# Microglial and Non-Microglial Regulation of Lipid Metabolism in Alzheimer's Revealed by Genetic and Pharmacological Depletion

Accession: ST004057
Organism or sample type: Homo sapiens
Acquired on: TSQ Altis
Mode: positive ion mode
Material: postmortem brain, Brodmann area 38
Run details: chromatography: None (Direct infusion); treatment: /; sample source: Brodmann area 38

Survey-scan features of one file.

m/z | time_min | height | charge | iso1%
689.4 | 5.38 | 3.5e5 | - | -
660.6 | 5.38 | 3.1e5 | - | -
710.9 | 5.38 | 2.9e5 | - | -
920.5 | 5.38 | 2.9e5 | - | -
884.3 | 5.38 | 2.9e5 | - | -
634.5 | 5.40 | 3.6e5 | - | -
899.3 | 5.40 | 3.2e5 | - | -
717.6 | 5.40 | 2.9e5 | - | -
959.9 | 5.40 | 2.9e5 | - | -
706.2 | 5.40 | 2.9e5 | - | -
688.1 | 5.41 | 3.5e5 | - | -
824.9 | 5.41 | 3.5e5 | - | -
909.6 | 5.41 | 3.4e5 | - | -
870.3 | 5.41 | 3.4e5 | - | -
607.0 | 5.41 | 3.3e5 | - | -
701.0 | 5.41 | 3.3e5 | - | -
639.7 | 5.41 | 3.2e5 | - | -
857.4 | 5.41 | 3.1e5 | - | -
625.8 | 5.42 | 5.2e5 | - | -
928.8 | 5.42 | 3.7e5 | - | -
650.5 | 5.42 | 3.5e5 | - | -
621.9 | 5.44 | 5.0e5 | - | -
661.1 | 5.44 | 4.0e5 | - | -
691.3 | 5.44 | 3.9e5 | - | -
626.2 | 5.44 | 3.5e5 | - | -
627.3 | 5.44 | 3.5e5 | - | -
658.0 | 5.44 | 3.4e5 | - | -
862.0 | 5.44 | 3.2e5 | - | -
881.1 | 5.44 | 3.1e5 | - | -
922.2 | 5.45 | 3.5e5 | - | -
659.3 | 5.45 | 3.3e5 | - | -
631.0 | 5.45 | 3.2e5 | - | -
847.2 | 5.45 | 3.0e5 | - | -
772.8 | 5.46 | 4.8e5 | - | -
743.8 | 5.46 | 4.1e5 | - | -
733.7 | 5.48 | 5.1e5 | - | -
704.9 | 5.48 | 3.7e5 | - | -
669.9 | 5.49 | 5.2e5 | - | -
773.3 | 5.49 | 3.7e5 | - | -
717.9 | 5.49 | 3.4e5 | - | -
954.4 | 5.49 | 3.2e5 | - | -
646.5 | 5.49 | 3.2e5 | - | -
747.4 | 5.50 | 5.7e5 | - | -
645.1 | 5.50 | 4.6e5 | - | -
647.2 | 5.50 | 3.7e5 | - | -
709.2 | 5.50 | 3.5e5 | - | -
636.5 | 5.50 | 3.4e5 | - | -
870.7 | 5.50 | 3.2e5 | - | -
826.9 | 5.50 | 3.1e5 | - | -
972.7 | 5.50 | 3.0e5 | - | -
842.0 | 5.50 | 2.9e5 | - | -
684.6 | 5.52 | 4.6e5 | - | -
907.8 | 5.52 | 3.5e5 | - | -
906.7 | 5.52 | 3.0e5 | - | -
748.8 | 5.53 | 4.1e5 | - | -
934.5 | 5.54 | 4.2e5 | - | -
718.8 | 5.54 | 3.6e5 | - | -
933.6 | 5.54 | 3.5e5 | - | -
843.9 | 5.54 | 3.0e5 | - | -
610.9 | 5.54 | 3.0e5 | - | -
916.1 | 5.56 | 4.0e5 | - | -
660.3 | 5.56 | 3.7e5 | - | -
646.9 | 5.56 | 3.7e5 | - | -
824.0 | 5.56 | 3.3e5 | - | -
825.6 | 5.56 | 3.1e5 | - | -
662.5 | 5.57 | 4.2e5 | - | -
724.9 | 5.57 | 3.8e5 | - | -
903.1 | 5.57 | 3.4e5 | - | -
657.1 | 5.57 | 3.3e5 | - | -
629.0 | 5.57 | 3.1e5 | - | -
864.9 | 5.57 | 3.0e5 | - | -
830.1 | 5.57 | 3.0e5 | - | -
643.8 | 5.57 | 3.0e5 | - | -
879.7 | 5.57 | 2.9e5 | - | -
726.0 | 5.57 | 2.9e5 | - | -
603.2 | 5.58 | 4.1e5 | - | -
636.2 | 5.58 | 4.0e5 | - | -
706.6 | 5.58 | 3.6e5 | - | -
715.9 | 5.58 | 3.5e5 | - | -
686.8 | 5.58 | 3.4e5 | - | -
702.5 | 5.58 | 3.1e5 | - | -
653.0 | 5.58 | 3.1e5 | - | -
675.8 | 5.58 | 3.1e5 | - | -
620.9 | 5.60 | 4.2e5 | - | -
691.0 | 5.60 | 3.9e5 | - | -
904.7 | 5.60 | 3.8e5 | - | -
897.7 | 5.60 | 3.7e5 | - | -
638.9 | 5.61 | 4.5e5 | - | -
617.8 | 5.61 | 3.8e5 | - | -
896.6 | 5.61 | 3.6e5 | - | -
624.5 | 5.61 | 3.2e5 | - | -
685.8 | 5.61 | 3.1e5 | - | -
903.9 | 5.61 | 2.9e5 | - | -
730.0 | 5.62 | 4.5e5 | - | -
698.9 | 5.62 | 4.3e5 | - | -
707.2 | 5.62 | 3.9e5 | - | -
876.7 | 5.62 | 3.1e5 | - | -
879.9 | 5.62 | 2.9e5 | 1 | 89
992.9 | 5.62 | 2.9e5 | - | -
704.5 | 5.64 | 4.2e5 | - | -
